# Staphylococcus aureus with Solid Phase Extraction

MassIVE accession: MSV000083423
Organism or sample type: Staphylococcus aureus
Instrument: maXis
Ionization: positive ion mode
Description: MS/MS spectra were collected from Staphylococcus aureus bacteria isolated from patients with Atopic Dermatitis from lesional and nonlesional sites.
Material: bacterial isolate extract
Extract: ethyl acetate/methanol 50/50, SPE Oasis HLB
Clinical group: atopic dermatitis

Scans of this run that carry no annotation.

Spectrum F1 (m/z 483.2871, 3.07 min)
101.072 ... 9%; 126.054 ... 9%; 215.136 ... 100%; 216.141 ... 14%; 308.194 ... 7%; 331.167 ... 8%; 391.231 ... 8%; 426.284 ... 7%; 474.280 ... 9%; 483.283 ... 8%

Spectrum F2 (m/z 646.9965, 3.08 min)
195.111 ... 19%; 226.114 ... 29%; 266.125 ... 37%; 278.146 ... 29%; 323.170 ... 36%; 331.159 ... 28%; 363.176 ... 40%; 377.217 ... 20%; 428.212 ... 100%; 429.213 ... 25%

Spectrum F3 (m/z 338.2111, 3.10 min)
110.070 ... 23%; 116.069 ... 100%; 117.076 ... 16%; 166.058 ... 23%; 176.114 ... 16%; 183.146 ... 16%; 220.108 ... 22%; 237.136 ... 55%; 238.131 ... 21%; 251.147 ... 17%

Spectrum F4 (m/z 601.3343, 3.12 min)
183.146 ... 40%; 184.150 ... 12%; 193.053 ... 11%; 196.133 ... 15%; 211.138 ... 23%; 277.159 ... 15%; 284.138 ... 15%; 300.189 ... 100%; 302.151 ... 14%; 601.332 ... 100%

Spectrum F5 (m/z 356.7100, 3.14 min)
116.048 ... 17%; 116.070 ... 15%; 132.101 ... 16%; 212.150 ... 16%; 223.123 ... 15%; 227.176 ... 20%; 229.154 ... 100%; 240.143 ... 32%; 252.079 ... 15%; 269.106 ... 17%

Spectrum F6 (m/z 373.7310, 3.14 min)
86.092 ... 44%; 197.115 ... 30%; 197.131 ... 37%; 211.142 ... 64%; 223.156 ... 54%; 251.148 ... 100%; 254.924 ... 30%; 286.176 ... 68%; 308.172 ... 31%; 348.196 ... 59%

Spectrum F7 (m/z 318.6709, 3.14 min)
115.081 ... 6%; 116.069 ... 100%; 136.077 ... 9%; 185.164 ... 10%; 217.171 ... 8%; 233.121 ... 29%; 233.164 ... 6%; 234.100 ... 6%; 234.133 ... 7%; 261.155 ... 17%

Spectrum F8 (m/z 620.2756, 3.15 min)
116.070 ... 19%; 217.131 ... 48%; 235.120 ... 25%; 244.130 ... 55%; 245.128 ... 53%; 278.150 ... 17%; 341.178 ... 100%; 342.185 ... 27%; 360.187 ... 53%; 540.004 ... 17%

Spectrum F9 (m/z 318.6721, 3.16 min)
116.069 ... 100%; 117.070 ... 9%; 120.079 ... 9%; 233.128 ... 29%; 233.167 ... 14%; 234.134 ... 6%; 234.165 ... 6%; 261.121 ... 11%; 261.158 ... 15%; 262.163 ... 9%

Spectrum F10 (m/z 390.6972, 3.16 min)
116.069 ... 14%; 120.084 ... 8%; 143.116 ... 43%; 171.089 ... 12%; 171.112 ... 100%; 193.093 ... 11%; 217.138 ... 8%; 227.111 ... 12%; 285.116 ... 11%; 344.181 ... 16%

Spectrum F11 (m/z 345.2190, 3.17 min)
97.025 ... 8%; 110.068 ... 9%; 116.070 ... 100%; 166.060 ... 11%; 178.134 ... 13%; 202.091 ... 9%; 211.129 ... 7%; 221.108 ... 8%; 223.151 ... 7%; 251.151 ... 23%

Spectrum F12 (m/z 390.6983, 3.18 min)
143.118 ... 30%; 171.043 ... 10%; 171.111 ... 100%; 172.115 ... 13%; 193.093 ... 7%; 227.102 ... 9%; 344.182 ... 10%; 356.156 ... 8%; 364.165 ... 7%; 382.173 ... 12%

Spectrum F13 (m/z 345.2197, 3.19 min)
110.071 ... 16%; 116.052 ... 22%; 116.070 ... 77%; 117.070 ... 13%; 178.132 ... 28%; 223.154 ... 21%; 229.151 ... 46%; 251.150 ... 100%; 252.154 ... 21%; 319.192 ... 18%

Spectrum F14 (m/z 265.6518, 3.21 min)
86.094 ... 37%; 87.102 ... 33%; 120.080 ... 25%; 127.085 ... 32%; 132.102 ... 23%; 155.081 ... 100%; 217.132 ... 23%; 229.153 ... 30%; 256.144 ... 21%; 261.118 ... 23%

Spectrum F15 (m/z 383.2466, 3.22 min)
169.092 ... 15%; 169.132 ... 18%; 185.163 ... 53%; 211.123 ... 19%; 213.153 ... 46%; 227.095 ... 40%; 244.128 ... 100%; 245.136 ... 32%; 310.212 ... 34%; 326.240 ... 22%

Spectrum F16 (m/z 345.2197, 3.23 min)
110.070 ... 22%; 116.070 ... 16%; 178.133 ... 12%; 183.148 ... 4%; 223.154 ... 42%; 224.157 ... 7%; 229.153 ... 100%; 230.158 ... 10%; 251.149 ... 67%; 252.150 ... 9%

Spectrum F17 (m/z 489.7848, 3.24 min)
115.086 ... 9%; 173.124 ... 29%; 201.122 ... 17%; 226.115 ... 21%; 229.153 ... 74%; 326.208 ... 100%; 327.201 ... 22%; 340.158 ... 27%; 425.251 ... 8%; 453.243 ... 24%

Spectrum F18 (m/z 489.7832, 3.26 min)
173.124 ... 26%; 201.121 ... 12%; 203.100 ... 18%; 226.110 ... 17%; 229.154 ... 100%; 326.206 ... 95%; 327.208 ... 8%; 340.156 ... 25%; 425.239 ... 9%; 453.246 ... 27%

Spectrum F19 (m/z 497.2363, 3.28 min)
116.069 ... 100%; 136.076 ... 17%; 230.069 ... 10%; 233.136 ... 8%; 248.086 ... 12%; 261.127 ... 12%; 279.127 ... 10%; 340.114 ... 11%; 358.129 ... 11%; 376.179 ... 18%

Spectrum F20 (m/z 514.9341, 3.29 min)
173.125 ... 100%; 188.066 ... 18%; 199.141 ... 39%; 201.119 ... 43%; 203.102 ... 13%; 211.140 ... 12%; 215.141 ... 16%; 245.106 ... 56%; 340.081 ... 14%; 472.287 ... 14%

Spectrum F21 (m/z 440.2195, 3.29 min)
116.069 ... 100%; 229.153 ... 14%; 233.132 ... 17%; 244.091 ... 21%; 262.123 ... 16%; 312.149 ... 17%; 325.224 ... 14%; 335.160 ... 14%; 392.181 ... 18%; 395.156 ... 14%

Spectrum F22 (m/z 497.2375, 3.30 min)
116.069 ... 100%; 201.121 ... 34%; 213.085 ... 32%; 217.130 ... 67%; 226.096 ... 32%; 227.118 ... 32%; 233.123 ... 48%; 358.179 ... 35%; 376.159 ... 33%; 376.198 ... 54%

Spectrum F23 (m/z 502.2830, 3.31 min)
115.082 ... 33%; 173.128 ... 68%; 201.125 ... 62%; 215.136 ... 100%; 217.131 ... 29%; 226.120 ... 40%; 230.111 ... 27%; 235.142 ... 27%; 264.144 ... 27%; 340.159 ... 25%

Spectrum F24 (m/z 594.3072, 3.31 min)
136.072 ... 35%; 229.155 ... 32%; 233.128 ... 33%; 235.137 ... 35%; 245.121 ... 35%; 246.132 ... 38%; 252.133 ... 44%; 300.118 ... 41%; 317.147 ... 59%; 318.129 ... 100%

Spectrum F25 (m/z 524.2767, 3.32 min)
171.149 ... 74%; 172.153 ... 9%; 199.143 ... 80%; 200.145 ... 12%; 245.110 ... 19%; 425.207 ... 100%; 425.708 ... 56%; 426.213 ... 16%; 480.257 ... 16%; 508.234 ... 12%

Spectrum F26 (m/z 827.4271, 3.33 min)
136.071 ... 17%; 157.979 ... 20%; 229.155 ... 51%; 230.114 ... 100%; 240.169 ... 19%; 263.132 ... 28%; 399.196 ... 24%; 440.246 ... 36%; 585.262 ... 21%; 594.315 ... 22%

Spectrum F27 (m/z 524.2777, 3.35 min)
171.148 ... 76%; 199.144 ... 100%; 229.150 ... 36%; 245.113 ... 28%; 342.176 ... 11%; 425.212 ... 64%; 425.711 ... 41%; 426.206 ... 15%; 480.246 ... 17%; 508.238 ... 12%

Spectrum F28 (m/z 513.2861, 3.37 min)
171.148 ... 16%; 199.141 ... 27%; 217.132 ... 6%; 227.103 ... 3%; 245.111 ... 100%; 246.115 ... 12%; 247.113 ... 3%; 342.178 ... 8%; 455.265 ... 7%; 472.288 ... 5%

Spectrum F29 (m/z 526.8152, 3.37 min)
169.109 ... 7%; 171.147 ... 7%; 183.147 ... 5%; 199.143 ... 7%; 229.153 ... 100%; 230.155 ... 10%; 441.766 ... 9%; 442.264 ... 7%; 523.327 ... 7%; 526.814 ... 33%

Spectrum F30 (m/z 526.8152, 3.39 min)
171.109 ... 9%; 171.149 ... 8%; 199.145 ... 12%; 229.152 ... 100%; 230.155 ... 16%; 284.195 ... 9%; 441.770 ... 10%; 523.331 ... 9%; 524.340 ... 7%; 526.816 ... 80%

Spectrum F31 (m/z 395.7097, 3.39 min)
110.072 ... 30%; 136.075 ... 59%; 155.082 ... 34%; 217.129 ... 38%; 229.155 ... 89%; 233.133 ... 36%; 245.125 ... 47%; 261.120 ... 100%; 286.184 ... 33%; 302.144 ... 39%

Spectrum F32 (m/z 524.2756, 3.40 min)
171.150 ... 16%; 213.104 ... 12%; 229.154 ... 100%; 230.122 ... 13%; 230.158 ... 18%; 240.156 ... 23%; 341.937 ... 14%; 397.218 ... 18%; 436.263 ... 14%; 480.256 ... 14%

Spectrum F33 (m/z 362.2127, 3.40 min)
116.069 ... 44%; 223.154 ... 30%; 239.101 ... 30%; 245.142 ... 27%; 251.152 ... 36%; 258.157 ... 26%; 263.142 ... 100%; 264.150 ... 33%; 282.148 ... 32%; 319.211 ... 30%

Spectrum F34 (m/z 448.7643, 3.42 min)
116.070 ... 100%; 171.147 ... 72%; 195.114 ... 24%; 199.138 ... 66%; 208.103 ... 19%; 227.102 ... 20%; 228.102 ... 27%; 304.098 ... 20%; 342.174 ... 28%; 427.274 ... 31%

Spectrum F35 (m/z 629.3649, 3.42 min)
116.069 ... 29%; 217.128 ... 26%; 229.116 ... 26%; 230.113 ... 30%; 273.119 ... 29%; 274.158 ... 30%; 472.246 ... 29%; 490.684 ... 26%; 626.244 ... 27%; 629.362 ... 100%

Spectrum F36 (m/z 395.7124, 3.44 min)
136.079 ... 28%; 217.133 ... 34%; 229.131 ... 25%; 229.156 ... 100%; 233.126 ... 37%; 245.137 ... 36%; 266.130 ... 25%; 286.175 ... 28%; 350.213 ... 32%; 383.243 ... 28%

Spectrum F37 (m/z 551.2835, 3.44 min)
183.144 ... 30%; 184.944 ... 26%; 213.090 ... 27%; 229.150 ... 58%; 230.115 ... 59%; 231.095 ... 100%; 245.113 ... 48%; 313.193 ... 26%; 337.231 ... 28%; 436.281 ... 25%

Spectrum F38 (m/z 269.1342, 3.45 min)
123.116 ... 6%; 168.926 ... 6%; 211.213 ... 11%; 269.135 ... 100%

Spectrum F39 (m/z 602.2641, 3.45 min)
86.098 ... 19%; 217.126 ... 32%; 245.125 ... 24%; 257.088 ... 20%; 340.132 ... 25%; 360.189 ... 76%; 361.194 ... 25%; 459.208 ... 36%; 487.210 ... 28%; 602.260 ... 100%

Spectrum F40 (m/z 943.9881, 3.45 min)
221.097 ... 19%; 286.175 ... 20%; 339.167 ... 15%; 340.075 ... 17%; 356.183 ... 15%; 368.228 ... 15%; 527.295 ... 24%; 684.365 ... 15%; 934.375 ... 15%; 943.984 ... 100%

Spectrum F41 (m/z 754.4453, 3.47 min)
197.128 ... 34%; 217.134 ... 21%; 263.114 ... 22%; 264.093 ... 18%; 264.145 ... 22%; 296.206 ... 32%; 297.194 ... 19%; 360.188 ... 80%; 428.217 ... 23%; 754.445 ... 100%

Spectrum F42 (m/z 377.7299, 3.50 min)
116.068 ... 41%; 120.079 ... 35%; 129.101 ... 30%; 207.154 ... 32%; 225.167 ... 26%; 229.150 ... 100%; 230.151 ... 38%; 249.138 ... 36%; 282.183 ... 36%; 320.108 ... 26%

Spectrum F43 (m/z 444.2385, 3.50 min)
116.067 ... 61%; 136.073 ... 36%; 217.133 ... 63%; 229.150 ... 100%; 235.142 ... 63%; 245.127 ... 83%; 246.125 ... 31%; 263.141 ... 60%; 286.171 ... 41%; 383.227 ... 96%

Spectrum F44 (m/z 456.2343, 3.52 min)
136.073 ... 40%; 235.142 ... 100%; 236.144 ... 13%; 263.138 ... 62%; 264.139 ... 8%; 292.125 ... 10%; 383.223 ... 7%; 393.188 ... 6%; 405.216 ... 13%; 439.192 ... 11%

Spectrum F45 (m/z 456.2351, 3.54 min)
136.075 ... 30%; 137.077 ... 10%; 217.140 ... 8%; 235.142 ... 100%; 236.145 ... 9%; 263.137 ... 87%; 264.141 ... 20%; 292.130 ... 10%; 293.134 ... 12%; 439.198 ... 14%

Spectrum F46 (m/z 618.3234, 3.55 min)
185.167 ... 27%; 213.156 ... 39%; 214.158 ... 30%; 229.152 ... 100%; 230.114 ... 87%; 337.208 ... 21%; 376.213 ... 30%; 528.306 ... 19%; 540.000 ... 31%; 616.327 ... 21%

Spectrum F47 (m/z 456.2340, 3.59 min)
136.078 ... 49%; 213.120 ... 16%; 235.144 ... 100%; 241.169 ... 13%; 263.140 ... 64%; 264.131 ... 20%; 265.142 ... 12%; 278.996 ... 17%; 291.122 ... 17%; 370.079 ... 14%

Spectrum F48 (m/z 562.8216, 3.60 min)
118.082 ... 28%; 171.149 ... 28%; 199.107 ... 20%; 199.143 ... 64%; 230.111 ... 43%; 337.224 ... 14%; 344.180 ... 100%; 345.177 ... 22%; 365.212 ... 14%; 455.265 ... 16%

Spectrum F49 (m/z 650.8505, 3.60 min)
99.044 ... 11%; 173.129 ... 19%; 229.153 ... 12%; 230.113 ... 100%; 231.107 ... 10%; 245.129 ... 15%; 300.194 ... 17%; 337.211 ... 14%; 365.218 ... 21%; 463.252 ... 20%

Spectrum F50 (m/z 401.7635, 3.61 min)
110.072 ... 11%; 223.155 ... 16%; 229.154 ... 100%; 230.153 ... 20%; 234.120 ... 33%; 249.094 ... 10%; 251.149 ... 28%; 262.149 ... 11%; 263.132 ... 11%; 364.232 ... 12%

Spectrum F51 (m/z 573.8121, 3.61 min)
104.051 ... 26%; 120.083 ... 22%; 162.088 ... 25%; 171.149 ... 24%; 197.092 ... 33%; 229.152 ... 100%; 244.119 ... 24%; 289.150 ... 42%; 335.030 ... 22%; 476.253 ... 22%

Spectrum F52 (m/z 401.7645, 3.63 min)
87.099 ... 18%; 110.071 ... 18%; 132.101 ... 23%; 223.143 ... 24%; 229.153 ... 100%; 230.158 ... 36%; 251.148 ... 46%; 252.116 ... 17%; 346.215 ... 17%; 364.235 ... 47%

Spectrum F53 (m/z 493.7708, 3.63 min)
91.047 ... 15%; 116.069 ... 100%; 183.142 ... 13%; 217.129 ... 20%; 235.146 ... 32%; 245.128 ... 15%; 263.138 ... 34%; 314.184 ... 12%; 365.228 ... 17%; 480.285 ... 13%

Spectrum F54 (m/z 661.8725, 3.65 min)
245.112 ... 100%; 246.110 ... 12%; 298.172 ... 6%; 342.180 ... 6%; 344.181 ... 6%; 397.247 ... 7%; 455.264 ... 7%; 496.306 ... 13%; 583.321 ... 6%; 584.328 ... 7%

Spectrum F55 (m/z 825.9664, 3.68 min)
195.113 ... 15%; 212.087 ... 26%; 230.111 ... 21%; 245.888 ... 20%; 346.179 ... 16%; 411.937 ... 17%; 596.993 ... 16%; 611.243 ... 17%; 695.949 ... 20%; 825.966 ... 100%

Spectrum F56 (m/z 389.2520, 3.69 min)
123.082 ... 8%; 149.019 ... 8%; 166.088 ... 9%; 284.168 ... 11%; 290.969 ... 10%; 302.159 ... 7%; 384.885 ... 6%; 389.250 ... 100%

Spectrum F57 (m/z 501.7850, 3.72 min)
136.072 ... 22%; 185.162 ... 59%; 213.159 ... 75%; 229.156 ... 100%; 230.156 ... 28%; 233.128 ... 23%; 245.127 ... 30%; 286.175 ... 23%; 383.227 ... 88%; 384.229 ... 26%

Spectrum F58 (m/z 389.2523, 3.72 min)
167.032 ... 53%; 186.089 ... 42%; 202.866 ... 57%; 229.152 ... 35%; 245.136 ... 36%; 313.206 ... 51%; 327.168 ... 100%; 334.961 ... 47%; 358.101 ... 57%; 382.192 ... 80%

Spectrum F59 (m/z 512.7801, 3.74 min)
86.093 ... 20%; 91.051 ... 25%; 116.072 ... 30%; 136.078 ... 32%; 185.127 ... 19%; 185.164 ... 82%; 213.158 ... 100%; 214.159 ... 38%; 408.191 ... 21%; 439.192 ... 21%

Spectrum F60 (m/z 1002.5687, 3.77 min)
213.159 ... 25%; 230.100 ... 25%; 309.128 ... 24%; 370.130 ... 22%; 383.182 ... 25%; 383.231 ... 45%; 791.405 ... 31%; 943.983 ... 100%; 945.033 ... 28%; 1002.578 ... 54%

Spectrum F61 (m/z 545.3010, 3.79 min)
116.072 ... 20%; 155.072 ... 19%; 173.126 ... 49%; 201.121 ... 95%; 229.154 ... 91%; 286.174 ... 21%; 300.190 ... 81%; 383.228 ... 100%; 384.231 ... 16%; 463.254 ... 63%

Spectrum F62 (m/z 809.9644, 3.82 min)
195.110 ... 5%; 200.138 ... 9%; 228.133 ... 4%; 263.139 ... 27%; 360.134 ... 5%; 360.189 ... 100%; 361.194 ... 28%; 362.196 ... 4%; 459.266 ... 7%; 638.341 ... 4%

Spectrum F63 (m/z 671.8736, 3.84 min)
169.141 ... 42%; 197.126 ... 100%; 230.115 ... 30%; 296.195 ... 72%; 344.173 ... 29%; 395.244 ... 35%; 396.094 ... 33%; 449.258 ... 30%; 474.245 ... 27%; 610.330 ... 27%

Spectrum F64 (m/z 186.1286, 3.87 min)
145.103 ... 33%; 146.109 ... 20%; 163.111 ... 89%; 164.116 ... 47%; 181.120 ... 15%; 186.132 ... 100%

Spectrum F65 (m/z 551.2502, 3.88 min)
115.955 ... 27%; 195.111 ... 13%; 197.124 ... 13%; 200.134 ... 39%; 229.139 ... 20%; 323.101 ... 15%; 328.218 ... 20%; 438.160 ... 18%; 519.006 ... 14%; 551.249 ... 100%

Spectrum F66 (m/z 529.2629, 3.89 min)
227.114 ... 51%; 229.156 ... 42%; 254.052 ... 10%; 255.112 ... 100%; 256.112 ... 13%; 283.104 ... 47%; 296.179 ... 10%; 380.165 ... 30%; 475.277 ... 13%; 513.241 ... 10%

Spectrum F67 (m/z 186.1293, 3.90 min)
75.024 ... 28%; 127.094 ... 24%; 162.995 ... 24%; 163.118 ... 100%; 164.117 ... 24%; 181.130 ... 51%; 186.133 ... 55%

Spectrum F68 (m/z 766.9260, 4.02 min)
245.135 ... 48%; 310.130 ... 37%; 344.184 ... 100%; 345.186 ... 34%; 409.215 ... 42%; 410.211 ... 36%; 455.257 ... 32%; 508.273 ... 44%; 583.315 ... 62%; 607.343 ... 77%

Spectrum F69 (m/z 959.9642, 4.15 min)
215.092 ... 17%; 320.919 ... 15%; 326.989 ... 22%; 335.904 ... 19%; 341.133 ... 17%; 370.783 ... 19%; 536.694 ... 16%; 898.511 ... 16%; 957.979 ... 21%; 959.966 ... 100%

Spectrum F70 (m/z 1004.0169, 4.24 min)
155.070 ... 12%; 199.098 ... 11%; 348.815 ... 12%; 373.153 ... 13%; 678.341 ... 12%; 732.343 ... 10%; 908.816 ... 10%; 918.453 ... 12%; 943.991 ... 100%; 944.987 ... 10%

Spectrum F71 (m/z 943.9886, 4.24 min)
196.148 ... 8%; 344.191 ... 10%; 391.234 ... 11%; 440.205 ... 10%; 474.249 ... 8%; 517.213 ... 11%; 605.296 ... 7%; 784.915 ... 8%; 814.802 ... 8%; 943.993 ... 100%

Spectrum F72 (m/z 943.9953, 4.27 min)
155.072 ... 8%; 245.113 ... 10%; 293.153 ... 9%; 296.187 ... 12%; 344.166 ... 10%; 440.245 ... 13%; 492.321 ... 12%; 536.196 ... 7%; 927.473 ... 8%; 943.989 ... 100%

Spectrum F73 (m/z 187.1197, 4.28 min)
163.114 ... 10%; 170.110 ... 11%; 181.951 ... 11%; 187.116 ... 100%

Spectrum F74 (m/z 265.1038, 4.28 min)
223.142 ... 10%; 241.083 ... 14%; 265.103 ... 100%

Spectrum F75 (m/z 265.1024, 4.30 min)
97.098 ... 7%; 120.080 ... 7%; 166.080 ... 11%; 176.976 ... 2%; 206.196 ... 2%; 207.129 ... 2%; 218.123 ... 4%; 238.152 ... 4%; 246.128 ... 5%; 265.103 ... 100%

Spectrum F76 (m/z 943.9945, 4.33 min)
229.150 ... 12%; 340.157 ... 13%; 391.041 ... 11%; 448.806 ... 14%; 452.943 ... 16%; 537.303 ... 12%; 655.206 ... 12%; 732.906 ... 15%; 902.021 ... 16%; 943.991 ... 100%

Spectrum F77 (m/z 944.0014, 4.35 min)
95.046 ... 12%; 185.078 ... 10%; 400.169 ... 13%; 425.006 ... 8%; 509.837 ... 11%; 528.255 ... 9%; 561.656 ... 14%; 678.019 ... 10%; 790.851 ... 10%; 943.993 ... 100%

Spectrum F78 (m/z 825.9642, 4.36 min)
141.052 ... 25%; 252.942 ... 20%; 263.906 ... 23%; 297.099 ... 17%; 309.968 ... 30%; 339.946 ... 18%; 386.947 ... 16%; 560.825 ... 16%; 693.963 ... 19%; 825.967 ... 100%

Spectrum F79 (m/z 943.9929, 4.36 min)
231.119 ... 12%; 245.105 ... 9%; 581.900 ... 11%; 593.924 ... 9%; 704.320 ... 12%; 709.325 ... 9%; 711.387 ... 8%; 732.409 ... 9%; 812.382 ... 8%; 943.990 ... 100%

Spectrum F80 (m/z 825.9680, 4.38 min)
193.043 ... 18%; 212.100 ... 18%; 256.088 ... 18%; 339.886 ... 19%; 360.178 ... 17%; 433.930 ... 18%; 573.275 ... 21%; 693.930 ... 23%; 824.048 ... 16%; 825.972 ... 100%

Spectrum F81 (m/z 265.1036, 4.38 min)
99.988 ... 15%; 133.987 ... 14%; 204.062 ... 9%; 207.096 ... 4%; 249.188 ... 9%; 265.104 ... 100%

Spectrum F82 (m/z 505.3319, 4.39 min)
234.155 ... 11%; 322.236 ... 11%; 395.990 ... 5%; 403.005 ... 5%; 415.777 ... 8%; 443.129 ... 3%; 505.338 ... 100%

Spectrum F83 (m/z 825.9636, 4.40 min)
245.888 ... 15%; 371.197 ... 13%; 433.930 ... 18%; 447.912 ... 25%; 471.815 ... 13%; 471.915 ... 13%; 523.949 ... 18%; 581.980 ... 13%; 584.922 ... 14%; 825.974 ... 100%

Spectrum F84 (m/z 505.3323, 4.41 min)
234.090 ... 8%; 258.269 ... 5%; 265.101 ... 19%; 420.934 ... 5%; 449.137 ... 11%; 462.939 ... 2%; 465.226 ... 10%; 505.332 ... 100%

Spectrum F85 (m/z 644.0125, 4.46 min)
229.159 ... 14%; 230.116 ... 22%; 257.102 ... 15%; 279.993 ... 23%; 335.060 ... 16%; 369.191 ... 17%; 416.894 ... 10%; 483.313 ... 13%; 544.914 ... 14%; 644.014 ... 100%

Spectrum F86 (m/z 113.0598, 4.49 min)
108.957 ... 18%; 113.056 ... 100%

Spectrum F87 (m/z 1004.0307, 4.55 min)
241.092 ... 8%; 312.993 ... 9%; 329.913 ... 12%; 373.182 ... 7%; 585.930 ... 8%; 724.341 ... 7%; 943.992 ... 100%; 944.953 ... 15%; 944.987 ... 21%; 987.475 ... 9%

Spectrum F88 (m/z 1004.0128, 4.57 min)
257.142 ... 16%; 294.917 ... 18%; 298.133 ... 21%; 447.196 ... 15%; 457.108 ... 15%; 666.172 ... 15%; 943.910 ... 19%; 943.994 ... 100%; 944.993 ... 27%; 987.064 ... 15%

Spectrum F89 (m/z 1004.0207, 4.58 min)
80.948 ... 15%; 83.027 ... 16%; 155.052 ... 13%; 587.296 ... 8%; 943.996 ... 100%; 944.072 ... 9%; 944.652 ... 8%; 945.003 ... 30%; 945.953 ... 9%; 946.020 ... 8%

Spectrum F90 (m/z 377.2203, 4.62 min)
113.056 ... 7%; 229.154 ... 7%; 290.898 ... 8%; 334.037 ... 6%; 361.261 ... 7%; 375.160 ... 2%; 375.204 ... 7%; 377.221 ... 100%

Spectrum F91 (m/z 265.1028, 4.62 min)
194.169 ... 12%; 206.133 ... 9%; 219.096 ... 18%; 238.111 ... 7%; 248.788 ... 10%; 263.156 ... 9%; 265.102 ... 100%

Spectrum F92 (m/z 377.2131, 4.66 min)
204.067 ... 25%; 280.067 ... 17%; 309.013 ... 19%; 317.057 ... 15%; 333.154 ... 13%; 337.073 ... 23%; 358.194 ... 5%; 360.842 ... 30%; 375.150 ... 25%; 377.210 ... 100%

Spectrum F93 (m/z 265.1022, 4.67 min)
167.971 ... 20%; 174.131 ... 3%; 188.005 ... 14%; 249.197 ... 10%; 265.102 ... 100%

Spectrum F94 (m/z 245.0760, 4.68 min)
124.086 ... 16%; 162.082 ... 12%; 177.068 ... 4%; 211.103 ... 13%; 245.078 ... 100%

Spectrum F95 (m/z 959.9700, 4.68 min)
141.058 ... 19%; 191.091 ... 20%; 231.120 ... 15%; 384.778 ... 18%; 499.796 ... 17%; 502.801 ... 17%; 602.031 ... 14%; 780.719 ... 24%; 957.970 ... 52%; 959.966 ... 100%

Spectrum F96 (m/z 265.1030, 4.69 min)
85.102 ... 12%; 99.114 ... 10%; 162.997 ... 14%; 258.049 ... 8%; 265.103 ... 100%

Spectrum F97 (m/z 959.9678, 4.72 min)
357.208 ... 15%; 383.972 ... 14%; 424.180 ... 19%; 649.443 ... 18%; 691.372 ... 14%; 730.944 ... 17%; 814.996 ... 12%; 899.248 ... 14%; 957.968 ... 17%; 959.961 ... 100%

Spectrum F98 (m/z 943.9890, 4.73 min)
193.160 ... 8%; 235.189 ... 7%; 389.152 ... 7%; 392.815 ... 9%; 441.383 ... 10%; 442.375 ... 9%; 489.746 ... 6%; 809.432 ... 7%; 894.967 ... 7%; 943.990 ... 100%

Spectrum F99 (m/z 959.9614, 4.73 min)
174.109 ... 14%; 229.922 ... 19%; 313.189 ... 12%; 331.183 ... 16%; 408.013 ... 14%; 463.187 ... 13%; 935.825 ... 17%; 957.960 ... 13%; 958.011 ... 19%; 959.967 ... 100%

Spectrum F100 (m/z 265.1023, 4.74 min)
95.088 ... 12%; 193.141 ... 13%; 202.755 ... 4%; 265.103 ... 100%

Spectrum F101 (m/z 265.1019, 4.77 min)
84.083 ... 13%; 207.119 ... 8%; 211.109 ... 6%; 265.103 ... 100%

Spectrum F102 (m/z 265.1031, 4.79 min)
180.093 ... 13%; 181.013 ... 15%; 223.172 ... 16%; 247.017 ... 18%; 265.104 ... 100%

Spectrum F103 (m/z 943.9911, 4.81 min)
256.956 ... 14%; 291.097 ... 15%; 315.016 ... 17%; 338.217 ... 13%; 392.176 ... 13%; 560.873 ... 16%; 575.653 ... 15%; 702.854 ... 11%; 841.291 ... 12%; 943.992 ... 100%

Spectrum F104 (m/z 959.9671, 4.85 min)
197.073 ... 11%; 275.084 ... 14%; 587.160 ... 13%; 707.947 ... 11%; 802.896 ... 9%; 841.822 ... 9%; 940.982 ... 12%; 957.493 ... 10%; 957.990 ... 23%; 959.957 ... 100%

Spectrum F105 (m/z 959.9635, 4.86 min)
205.103 ... 60%; 335.919 ... 59%; 347.114 ... 57%; 367.162 ... 46%; 424.465 ... 100%; 565.023 ... 51%; 752.874 ... 56%; 849.913 ... 63%; 924.815 ... 38%; 957.987 ... 58%

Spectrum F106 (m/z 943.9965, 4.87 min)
173.080 ... 100%; 270.138 ... 67%; 283.154 ... 68%; 440.015 ... 62%; 519.223 ... 42%; 688.003 ... 53%; 704.079 ... 43%; 734.310 ... 46%; 751.439 ... 49%; 769.849 ... 57%

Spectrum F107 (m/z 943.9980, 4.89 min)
187.121 ... 14%; 189.039 ... 8%; 206.106 ... 12%; 463.258 ... 8%; 480.398 ... 8%; 493.151 ... 9%; 536.009 ... 11%; 634.986 ... 8%; 637.867 ... 14%; 944.002 ... 100%

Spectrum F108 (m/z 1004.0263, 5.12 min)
201.118 ... 20%; 391.167 ... 15%; 430.032 ... 14%; 439.137 ... 15%; 578.039 ... 22%; 622.038 ... 13%; 943.848 ... 17%; 943.941 ... 38%; 943.990 ... 100%; 944.981 ... 21%

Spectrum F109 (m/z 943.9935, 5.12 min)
195.091 ... 8%; 349.908 ... 8%; 372.655 ... 12%; 462.980 ... 7%; 486.001 ... 6%; 487.219 ... 7%; 677.932 ... 6%; 887.542 ... 3%; 906.956 ... 8%; 943.992 ... 100%

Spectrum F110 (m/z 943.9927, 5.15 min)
115.038 ... 11%; 297.082 ... 10%; 309.131 ... 9%; 464.710 ... 5%; 630.143 ... 7%; 699.986 ... 8%; 711.421 ... 6%; 863.572 ... 11%; 888.003 ... 6%; 943.991 ... 100%

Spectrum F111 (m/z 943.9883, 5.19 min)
173.074 ... 13%; 185.124 ... 11%; 339.055 ... 9%; 437.192 ... 23%; 511.111 ... 5%; 642.144 ... 8%; 645.045 ... 5%; 811.209 ... 5%; 938.280 ... 11%; 943.994 ... 100%

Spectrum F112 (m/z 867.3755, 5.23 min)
129.109 ... 2%; 175.033 ... 2%; 372.989 ... 1%; 453.168 ... 100%; 454.114 ... 1%; 454.165 ... 27%; 454.384 ... 3%; 455.159 ... 10%; 501.988 ... 1%; 787.883 ... 2%

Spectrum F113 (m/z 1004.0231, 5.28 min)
219.082 ... 17%; 231.048 ... 25%; 231.078 ... 16%; 300.165 ... 17%; 437.222 ... 21%; 594.246 ... 16%; 625.428 ... 24%; 943.914 ... 24%; 943.988 ... 100%; 944.978 ... 26%

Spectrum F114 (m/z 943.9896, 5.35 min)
234.934 ... 7%; 365.077 ... 10%; 384.935 ... 7%; 592.069 ... 6%; 614.934 ... 6%; 842.929 ... 6%; 863.225 ... 8%; 874.015 ... 6%; 906.234 ... 6%; 943.995 ... 100%

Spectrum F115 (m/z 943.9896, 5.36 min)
238.844 ... 14%; 326.848 ... 10%; 384.287 ... 14%; 427.191 ... 11%; 434.234 ... 18%; 567.055 ... 16%; 771.340 ... 10%; 833.119 ... 7%; 896.364 ... 9%; 943.989 ... 100%

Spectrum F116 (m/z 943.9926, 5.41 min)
164.920 ... 5%; 251.892 ... 4%; 314.064 ... 5%; 319.182 ... 4%; 366.810 ... 6%; 641.807 ... 4%; 674.357 ... 6%; 881.954 ... 7%; 902.000 ... 4%; 943.996 ... 100%

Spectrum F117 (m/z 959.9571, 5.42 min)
283.021 ... 49%; 302.947 ... 76%; 317.969 ... 56%; 337.112 ... 96%; 542.337 ... 100%; 548.902 ... 60%; 649.674 ... 63%; 775.049 ... 65%; 789.931 ... 65%; 808.898 ... 54%

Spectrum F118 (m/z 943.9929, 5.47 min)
319.126 ... 7%; 445.030 ... 8%; 514.769 ... 6%; 689.265 ... 6%; 736.841 ... 5%; 816.982 ... 3%; 822.696 ... 5%; 831.232 ... 9%; 885.761 ... 3%; 943.987 ... 100%
